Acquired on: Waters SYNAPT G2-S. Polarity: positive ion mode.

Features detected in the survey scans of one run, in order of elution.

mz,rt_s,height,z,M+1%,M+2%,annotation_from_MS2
265.0829,89,5.1e3,-,-,-,
393.1348,89,4.1e3,-,-,-,
166.0720,93,1.9e5,-,-,-,
275.1088,93,1.8e5,-,-,-,
195.0758,93,1.1e4,-,-,-,
289.0875,93,7.7e3,-,-,-,
328.0901,93,3.9e3,-,-,-,
279.0940,93,3.0e3,-,-,-,
224.0529,93,3.0e3,-,-,-,
112.0757,97,5.8e4,-,-,-,
239.0995,97,5.2e4,-,-,-,
399.1236,97,3.9e4,-,-,-,
281.1483,97,2.4e4,-,-,-,
297.1066,97,1.6e4,-,-,-,
217.1175,97,1.2e4,-,-,-,
175.1076,97,1.1e4,-,-,-,
162.1108,97,6.1e3,-,-,-,
129.0546,97,5.6e3,-,-,-,
191.0809,97,3.2e3,-,-,-,
285.1544,102,7.0e4,-,-,-,
245.1486,102,3.5e4,-,-,-,
150.0573,102,2.8e4,-,-,-,
167.0811,102,1.5e4,-,-,-,
301.1381,102,8.7e3,-,-,-,
167.0701,102,5.8e3,-,-,-,
333.1126,102,5.1e3,-,-,-,
213.0868,102,4.1e3,-,-,-,
125.0231,102,3.6e3,-,-,-,
127.0391,105,1.4e6,-,-,-,
254.1012,105,8.6e4,-,-,-,
283.1383,105,5.5e4,1,15,-,
199.0206,105,1.4e4,-,-,-,
182.0805,105,1.4e4,-,-,-,
310.1746,105,7.7e3,-,-,-,
200.0909,105,5.2e3,-,-,-,
180.0871,105,4.8e3,-,-,-,
193.0967,105,4.7e3,-,-,-,
165.0653,105,4.0e3,-,-,-,
272.1103,105,3.6e3,-,-,-,
297.1435,110,5.8e6,-,-,-,
192.1011,110,1.9e5,-,-,-,C11H14NO2+
255.1326,110,6.5e4,-,-,-,
210.1115,110,5.2e4,-,-,-,
194.1164,110,2.7e4,-,-,-,
126.0911,110,2.6e4,-,-,-,
283.1267,110,2.4e4,-,-,-,
172.0963,110,2.3e4,-,-,-,
181.0964,110,1.8e4,-,-,-,
126.0548,110,1.8e4,-,-,-,
169.0966,110,1.7e4,-,-,-,
136.0754,110,1.4e4,-,-,-,
189.0865,110,1.2e4,-,-,-,
212.0898,110,9.9e3,-,-,-,
256.1162,110,8.4e3,-,-,-,
189.1228,110,8.3e3,-,-,-,
215.1379,110,6.0e3,-,-,-,
165.0541,110,5.4e3,-,-,-,
129.1020,110,4.7e3,-,-,-,
176.0701,110,4.6e3,-,-,-,
206.0439,114,4.1e5,-,-,-,xanthurenic acid; C10H7NO4 [M+H]+
184.0962,114,1.1e5,-,-,-,
178.0493,114,1.1e5,-,-,-,
279.1324,114,1.0e5,-,-,-,C14H19N2O4+
243.1329,114,2.4e4,-,-,-,
269.1479,114,2.2e4,-,-,-,
309.1412,114,2.0e4,-,-,-,
154.0495,114,1.9e4,-,-,-,
124.0755,114,1.9e4,-,-,-,
156.1015,114,1.5e4,-,-,-,
210.0734,114,1.5e4,-,-,-,
226.1064,114,1.4e4,-,-,-,
114.0660,114,1.2e4,-,-,-,
207.1121,114,9.2e3,-,-,-,
225.1225,114,9.1e3,-,-,-,
244.1286,114,8.9e3,-,-,-,
229.1176,114,6.9e3,-,-,-,
224.0899,114,6.7e3,-,-,-,
138.0909,114,5.9e3,-,-,-,
227.1024,114,5.6e3,-,-,-,
190.0853,119,7.2e4,-,-,-,
136.0613,119,6.3e4,-,-,-,
229.1535,119,4.7e4,-,-,-,
247.1275,119,1.5e4,-,-,-,
201.1224,119,1.4e4,-,-,-,
195.1122,119,1.1e4,-,-,-,
132.1015,119,1.0e4,-,-,-,
286.1378,119,1.0e4,-,-,-,
224.1269,119,1.0e4,-,-,-,
227.1377,119,9.5e3,-,-,-,
204.0671,119,7.7e3,-,-,-,
326.1312,119,5.1e3,-,-,-,
265.1530,119,4.7e3,-,-,-,
144.0440,123,1.7e5,-,-,-,
144.0801,123,6.3e4,-,-,-,
235.1066,123,2.7e4,-,-,-,
178.0856,123,1.5e4,-,-,-,
213.1224,123,1.5e4,-,-,-,
152.0700,123,1.3e4,-,-,-,
241.1033,123,1.0e4,-,-,-,
197.0912,123,7.5e3,-,-,-,
211.1074,123,7.3e3,-,-,-,
323.1574,123,5.1e3,-,-,-,
205.0959,123,4.8e3,-,-,-,
174.0548,123,4.5e3,-,-,-,
237.0726,123,3.3e3,-,-,-,
162.0544,127,1.3e6,-,-,-,
263.1376,127,7.4e4,-,-,-,
209.1274,127,5.4e4,-,-,-,
295.1268,127,4.3e4,-,-,-,
166.0857,127,3.2e4,-,-,-,
116.0704,127,3.1e4,-,-,-,
120.0806,127,2.6e4,-,-,-,
134.0598,127,1.1e4,-,-,-,
239.1376,132,1.1e5,-,-,-,C12H19N2O3+
134.0962,132,9.9e4,-,-,-,
208.0959,132,7.6e4,-,-,-,
236.0904,132,5.4e4,-,-,-,
197.1276,132,3.9e4,-,-,-,
180.1011,132,1.9e4,-,-,-,
179.0695,132,1.8e4,-,-,-,
231.1113,132,1.4e4,-,-,-,
122.0244,132,1.3e4,-,-,-,
137.0594,132,1.3e4,-,-,-,
121.0644,132,8.7e3,-,-,-,
164.1063,132,8.6e3,-,-,-,
180.0650,132,8.3e3,-,-,-,
283.1633,132,7.6e3,-,-,-,
220.0608,132,6.4e3,-,-,-,
255.0638,136,1.2e6,-,-,-,
118.0651,136,1.1e5,-,-,-,
177.0540,136,2.7e4,-,-,-,
130.0649,136,2.3e4,-,-,-,
263.1013,136,1.5e4,-,-,-,
327.1391,136,6.4e3,-,-,-,
387.1599,136,6.1e3,-,-,-,
373.1255,136,5.2e3,-,-,-,
303.1356,136,4.0e3,-,-,-,
128.0618,136,3.0e3,-,-,-,
279.1322,141,1.2e5,-,-,-,
237.1220,141,7.1e4,-,-,-,
251.1373,141,5.0e4,-,-,-,
192.1013,141,3.7e4,-,-,-,
158.0958,141,3.5e4,-,-,-,
219.1120,141,3.4e4,-,-,-,
195.0986,141,2.3e4,-,-,-,
261.1217,141,1.7e4,-,-,-,
146.0959,141,1.4e4,-,-,-,
162.0907,141,1.2e4,-,-,-,
311.1446,141,8.9e3,-,-,-,
130.0496,141,7.5e3,-,-,-,
148.0755,141,5.7e3,-,-,-,
250.1060,141,4.5e3,-,-,-,
257.0795,145,3.6e5,-,-,-,
433.1101,145,1.2e5,-,-,-,C21H21O10+
425.1750,145,2.8e4,-,-,-,
123.0439,145,2.2e4,-,-,-,
181.0964,145,2.0e4,-,-,-,
343.1337,145,1.2e4,-,-,-,
253.1172,145,1.2e4,-,-,-,
146.0597,145,9.8e3,-,-,-,
149.0957,145,9.7e3,-,-,-,
441.1703,145,8.6e3,-,-,-,
173.1312,145,7.5e3,-,-,-,
179.1059,145,7.2e3,-,-,-,
309.1293,145,5.9e3,-,-,-,
260.0916,145,5.7e3,-,-,-,
145.1010,145,5.2e3,-,-,-,
161.0958,145,4.4e3,-,-,-,
135.0802,145,3.7e3,-,-,-,
284.1454,145,3.6e3,-,-,-,
151.0748,145,3.2e3,-,-,-,
428.1864,150,8.4e5,-,-,-,
226.1427,150,2.1e5,-,-,-,
180.1012,150,1.1e5,-,-,-,
172.0962,150,4.9e4,-,-,-,
208.0957,150,4.3e4,-,-,-,
109.1012,150,3.4e4,-,-,-,
151.1113,150,1.9e4,-,-,-,
150.0908,150,1.9e4,-,-,-,
170.0805,150,1.8e4,-,-,-,
194.0801,150,1.6e4,-,-,-,
123.1167,150,1.6e4,-,-,-,
267.1190,150,1.6e4,1,23,-,
158.0805,150,1.2e4,-,-,-,
253.1532,150,1.1e4,-,-,-,
296.1459,150,1.0e4,-,-,-,
147.0437,150,9.9e3,-,-,-,
283.1126,150,8.7e3,-,-,-,
107.0855,150,6.9e3,-,-,-,
122.0600,150,6.7e3,-,-,-,
165.0903,150,6.4e3,-,-,-,
137.0960,150,5.3e3,-,-,-,
262.1061,150,4.3e3,-,-,-,
177.0903,150,3.2e3,-,-,-,
182.1282,154,2.2e5,-,-,-,C9H16N3O+
188.0731,154,1.4e5,-,-,-,
249.1090,154,2.0e4,-,-,-,
265.1029,154,1.1e4,-,-,-,
269.1341,154,7.4e3,-,-,-,
167.1051,154,6.9e3,-,-,-,
429.2071,154,6.4e3,-,-,-,
135.1166,154,6.2e3,-,-,-,
204.1012,154,6.1e3,-,-,-,
439.1538,154,5.4e3,-,-,-,
253.1032,154,4.7e3,-,-,-,
130.0650,157,6.9e5,-,-,-,C9H8N+
366.1521,157,3.4e5,-,-,-,C18H24NO7+
319.1242,157,1.9e5,-,-,-,
297.1426,157,8.0e4,-,-,-,
174.0905,157,4.2e4,-,-,-,
344.2042,157,3.5e4,-,-,-,
192.1011,157,2.5e4,-,-,-,
423.1595,157,1.7e4,-,-,-,
279.1315,157,1.6e4,-,-,-,
225.1088,157,1.5e4,-,-,-,
211.0932,157,1.4e4,-,-,-,
160.0751,157,1.0e4,-,-,-,
251.0876,157,5.1e3,-,-,-,
193.0849,157,4.9e3,-,-,-,
415.1548,157,3.2e3,-,-,-,
447.0894,162,3.6e5,-,-,-,C21H19O11+
271.0586,162,3.3e5,1,14,-,
234.1480,162,1.6e5,1,14,-,C14H20NO2+
240.1585,162,1.1e5,-,-,-,
252.1199,162,5.4e4,-,-,-,
341.1186,162,3.0e4,-,-,-,
371.1288,162,2.4e4,-,-,-,
357.1495,162,1.8e4,-,-,-,
307.1140,162,1.6e4,-,-,-,
251.1244,162,1.4e4,-,-,-,
280.1151,162,1.2e4,-,-,-,
428.1341,162,1.2e4,-,-,-,
165.1272,162,1.1e4,-,-,-,
274.1066,162,8.9e3,-,-,-,
109.0648,162,8.1e3,-,-,-,
216.1376,162,7.5e3,-,-,-,
238.1428,162,6.1e3,-,-,-,
267.1556,162,5.3e3,-,-,-,
254.1366,162,3.7e3,-,-,-,
238.1042,166,2.2e5,-,-,-,
273.0744,166,7.2e4,-,-,-,
177.0542,166,4.1e4,-,-,-,
440.1864,166,3.3e4,-,-,-,
355.1706,166,3.1e4,-,-,-,
285.0741,166,2.4e4,-,-,-,
145.0279,166,2.0e4,-,-,-,
195.0985,166,2.0e4,-,-,-,
206.0788,166,1.8e4,-,-,-,
207.0642,166,1.4e4,-,-,-,
176.1064,166,1.1e4,-,-,-,
255.1193,166,1.0e4,-,-,-,
152.1068,166,9.1e3,-,-,-,
123.0803,166,6.6e3,-,-,-,
163.1113,166,6.6e3,-,-,-,
193.1211,166,6.1e3,-,-,-,
219.0999,166,4.1e3,-,-,-,
237.1092,166,4.0e3,-,-,-,
153.0904,166,3.6e3,-,-,-,
239.1244,171,6.9e4,-,-,-,
178.0857,171,3.5e4,-,-,-,
132.0807,171,2.1e4,-,-,-,
399.1601,171,1.8e4,-,-,-,
369.1496,171,1.3e4,-,-,-,
427.1905,171,1.3e4,-,-,-,
223.1303,171,1.2e4,-,-,-,
150.0911,171,1.1e4,-,-,-,
181.1217,171,9.3e3,-,-,-,
301.0691,171,8.4e3,-,-,-,
316.1206,171,6.7e3,-,-,-,
293.0401,171,4.0e3,-,-,-,
283.1502,171,3.5e3,-,-,-,
397.1441,171,3.4e3,-,-,-,
189.0899,171,3.2e3,-,-,-,
208.0937,175,5.0e5,-,-,-,
248.1252,175,2.0e4,-,-,-,
282.1297,175,1.8e4,-,-,-,
297.1655,175,1.6e4,-,-,-,
359.1653,175,1.6e4,-,-,-,
239.0880,175,1.5e4,-,-,-,
399.1238,175,1.2e4,-,-,-,
337.1600,175,7.8e3,-,-,-,
424.1597,175,5.9e3,-,-,-,
357.1851,175,5.4e3,-,-,-,
281.1346,175,4.3e3,-,-,-,
427.1539,175,4.3e3,-,-,-,
246.1109,175,3.8e3,-,-,-,
325.1602,175,3.4e3,-,-,-,
323.1442,175,3.3e3,-,-,-,
134.0962,180,7.3e4,-,-,-,
267.1361,180,6.4e4,-,-,-,
373.1442,180,5.9e4,-,-,-,
149.0592,180,1.7e4,-,-,-,
107.0492,180,1.4e4,-,-,-,
197.1144,180,1.2e4,-,-,-,
223.0936,180,1.2e4,-,-,-,
327.1755,180,1.0e4,-,-,-,
181.0489,180,9.8e3,-,-,-,
159.0801,180,9.8e3,-,-,-,
147.0799,180,8.1e3,-,-,-,
287.0900,180,5.6e3,-,-,-,
248.0895,180,5.5e3,-,-,-,
191.0694,180,5.1e3,-,-,-,
173.0958,180,4.9e3,-,-,-,
385.1458,183,1.4e5,1,13,-,
196.0938,183,8.3e4,-,-,-,
264.1194,183,4.4e4,1,13,-,
209.1142,183,3.0e4,-,-,-,
242.1376,183,2.0e4,-,-,-,
165.0544,183,3.8e3,-,-,-,
447.0891,187,4.3e4,-,-,-,C21H19O11+
109.1012,187,1.7e4,-,-,-,
277.0456,187,1.6e4,1,19,-,
351.1358,187,1.2e4,-,-,-,
313.1588,187,9.7e3,-,-,-,
167.1056,187,7.2e3,-,-,-,
413.1754,187,6.2e3,-,-,-,
221.0779,187,4.4e3,-,-,-,
293.1463,187,4.3e3,-,-,-,
196.1324,187,4.1e3,-,-,-,
252.1195,192,4.1e5,-,-,-,
371.1291,192,1.6e5,-,-,-,
255.0640,192,1.2e5,-,-,-,
105.0699,192,4.0e4,-,-,-,
212.1274,192,3.8e4,-,-,-,
383.1651,192,3.4e4,-,-,-,
226.1429,192,2.6e4,1,17,-,
133.0647,192,2.5e4,-,-,-,
426.1741,192,1.6e4,-,-,-,
195.0989,192,1.5e4,-,-,-,
383.1284,192,1.1e4,-,-,-,
220.0630,196,3.1e5,-,-,-,C8H14NO4S+
118.0652,196,1.3e5,-,-,-,
146.0600,196,1.0e5,-,-,-,
266.1354,196,3.1e4,-,-,-,
335.0198,196,3.1e4,1,18,-,C15H11O7S+
123.0439,196,1.8e4,-,-,-,
365.1025,196,1.1e4,-,-,-,
123.1165,196,8.0e3,-,-,-,
311.1807,196,5.8e3,-,-,-,
175.1476,201,1.9e5,-,-,-,C13H19+
409.1804,201,1.1e5,1,19,-,
387.1599,201,7.7e4,-,-,-,
269.1347,201,3.6e4,-,-,-,
133.1009,201,3.1e4,-,-,-,
457.2012,201,2.6e4,-,-,-,
199.0204,201,2.6e4,-,-,-,
119.0854,201,2.5e4,-,-,-,
225.1087,201,2.4e4,-,-,-,
372.2355,201,2.0e4,-,-,-,
371.1654,201,2.0e4,1,22,-,
234.1483,201,1.8e4,-,-,-,
233.1505,201,1.7e4,-,-,-,
285.1291,201,8.3e3,-,-,-,
376.2205,201,6.9e3,-,-,-,
459.2158,201,6.2e3,-,-,-,
131.0492,204,9.2e5,-,-,-,C9H7O+
103.0544,204,5.6e5,-,-,-,
306.1303,204,2.2e4,-,-,-,
206.0803,204,1.7e4,-,-,-,
331.1705,204,9.5e3,-,-,-,
631.1225,204,7.1e3,-,-,-,
441.2061,204,5.1e3,-,-,-,
378.9834,204,4.3e3,-,-,-,
519.1097,209,3.1e5,-,-,-,
411.1959,209,2.1e5,-,-,-,C19H32NaO8+
271.0587,209,1.2e5,1,15,-,
177.1632,209,5.2e4,-,-,-,
270.0779,209,4.0e4,-,-,-,C12H16NO4S+
331.0793,209,3.1e4,-,-,-,
190.1221,209,2.9e4,-,-,-,
174.0907,209,2.7e4,-,-,-,
313.1602,209,2.3e4,-,-,-,
287.1448,209,2.0e4,-,-,-,
226.1427,209,1.7e4,-,-,-,
235.1661,209,1.6e4,1,15,-,
121.1011,209,1.2e4,-,-,-,
309.1649,209,9.1e3,-,-,-,
216.1377,209,5.5e3,-,-,-,
188.1065,209,5.4e3,-,-,-,
263.1243,209,5.0e3,-,-,-,
187.1130,209,3.4e3,-,-,-,
341.1910,209,3.2e3,-,-,-,
279.1190,209,2.8e3,-,-,-,
207.0987,213,1.9e4,-,-,-,
407.1648,213,1.1e4,-,-,-,
240.1581,213,9.0e3,-,-,-,
455.2207,213,7.5e3,-,-,-,
321.1654,213,7.5e3,-,-,-,
292.1143,213,7.0e3,-,-,-,
308.1466,213,5.2e3,-,-,-,
231.1352,213,4.7e3,-,-,-,
351.0152,213,4.3e3,-,-,-,
220.1339,213,3.9e3,-,-,-,
307.1498,213,3.4e3,-,-,-,
173.0826,213,3.0e3,-,-,-,
297.1430,217,1.6e5,1,14,-,C14H21N2O5+
192.1015,217,3.7e4,-,-,-,
293.1344,217,1.6e4,-,-,-,
311.1446,217,1.5e4,-,-,-,
267.1552,217,1.3e4,-,-,-,
